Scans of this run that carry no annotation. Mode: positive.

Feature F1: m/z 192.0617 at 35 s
mz  INTENSITY
82.0138  113
86.9927  33
100.0242  149
110.0086  408
128.0191  999
146.0296  82
151.0351  56

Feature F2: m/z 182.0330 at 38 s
mz  INTENSITY
80.9481  68
82.9451  89
99.9799  292
117.9905  999
136.0011  497
141.0065  124
159.0171  74

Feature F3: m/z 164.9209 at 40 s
mz  INTENSITY
82.0140  128
82.9451  64
83.0145  293
100.0244  308
101.0252  656
118.0347  58
119.0190  29
119.0359  147
119.0854  29
124.0418  72
142.0351  54
164.9206  999

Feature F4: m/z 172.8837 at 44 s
mz  INTENSITY
90.9033  24
99.0032  22
99.9799  176
104.0087  20
117.9905  611
122.0193  200
131.9299  29
132.0039  95
136.0011  357
141.0063  53
149.9405  35
150.0144  264
159.0170  39
172.8836  999

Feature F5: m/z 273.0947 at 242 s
mz  INTENSITY
81.0702  18
83.0495  19
93.0701  25
95.0492  25
97.0648  20
101.0599  18
105.0701  25
107.0856  22
109.0649  25
119.0860  19
121.0651  20
123.0805  25
125.0601  28
131.0857  18
133.1015  19
135.0806  20
145.1016  20
149.0601  19
149.0963  21
151.0759  19
163.0757  18
163.1120  20
167.0704  22
177.0919  29
195.1021  21
237.1124  25
255.1134  22
273.0951  999

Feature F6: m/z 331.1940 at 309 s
mz  INTENSITY
79.0545  67
81.0700  149
91.0541  78
93.0697  148
95.0492  113
95.0852  109
105.0700  80
107.0857  167
109.0649  104
119.0856  92
121.0652  122
121.1012  101
123.0806  73
131.0856  96
133.1015  106
135.0804  136
137.0596  65
143.0858  70
145.1014  107
149.0964  72
151.0756  72
157.1013  80
159.0808  67
171.1170  85
173.1327  118
285.1494  77
313.1480  72
331.1966  999

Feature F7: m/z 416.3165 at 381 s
mz  INTENSITY
95.0492  138
95.0856  134
97.0651  112
107.0857  139
109.0649  126
119.0856  100
143.0856  101
145.1013  106
147.0807  105
151.0759  114
159.0812  109
171.1174  107
173.0958  111
175.1115  104
186.1279  207
227.1081  113
289.1061  106
303.1225  120
303.1588  117
321.1339  138
331.1169  115
335.1852  128
349.1287  112
353.1601  115
363.1818  152
367.1395  123
381.1516  124
416.3199  999

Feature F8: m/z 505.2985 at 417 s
mz  INTENSITY
84.0514  54
84.0814  57
91.0545  95
93.0698  79
95.0857  92
107.0859  109
107.8758  57
109.0650  120
111.0446  76
133.1010  136
135.0805  85
143.0851  112
145.1014  85
159.0819  81
179.0272  68
194.2208  68
371.3644  73
505.3004  999

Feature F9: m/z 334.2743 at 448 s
mz  INTENSITY
81.0702  26
85.0652  37
91.0543  307
93.0702  18
95.0858  35
97.0650  27
105.0702  21
107.0492  65
107.0859  28
109.1015  21
113.0963  20
119.0858  18
126.0226  24
136.1123  44
181.1598  25
193.0874  26
199.1702  33
206.1540  60
221.0816  18
226.2168  139
228.2324  65
242.2117  151
260.1654  48
274.1475  22
298.2758  28
316.1590  26
316.2277  98
334.2763  999

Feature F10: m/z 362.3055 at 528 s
mz  INTENSITY
79.0545  17
81.0701  35
85.0650  14
91.0543  314
93.0700  17
95.0856  37
97.0648  202
107.0494  18
107.0857  26
109.1012  39
121.0646  16
121.1015  36
125.0962  12
127.1117  46
135.1170  19
136.1125  49
138.9944  19
155.1428  30
184.2061  17
198.1853  11
209.1902  155
227.2008  74
254.2475  39
256.2629  25
270.2070  19
270.2430  133
326.3049  33
362.3093  999

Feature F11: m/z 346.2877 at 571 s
mz  INTENSITY
91.0543  999
254.2480  867
310.3105  38

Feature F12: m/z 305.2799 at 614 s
mz  INTENSITY
91.0542  999
92.0575  476
212.2372  329
213.2406  674

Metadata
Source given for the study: environmental samples
Mass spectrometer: Q Exactive
Material: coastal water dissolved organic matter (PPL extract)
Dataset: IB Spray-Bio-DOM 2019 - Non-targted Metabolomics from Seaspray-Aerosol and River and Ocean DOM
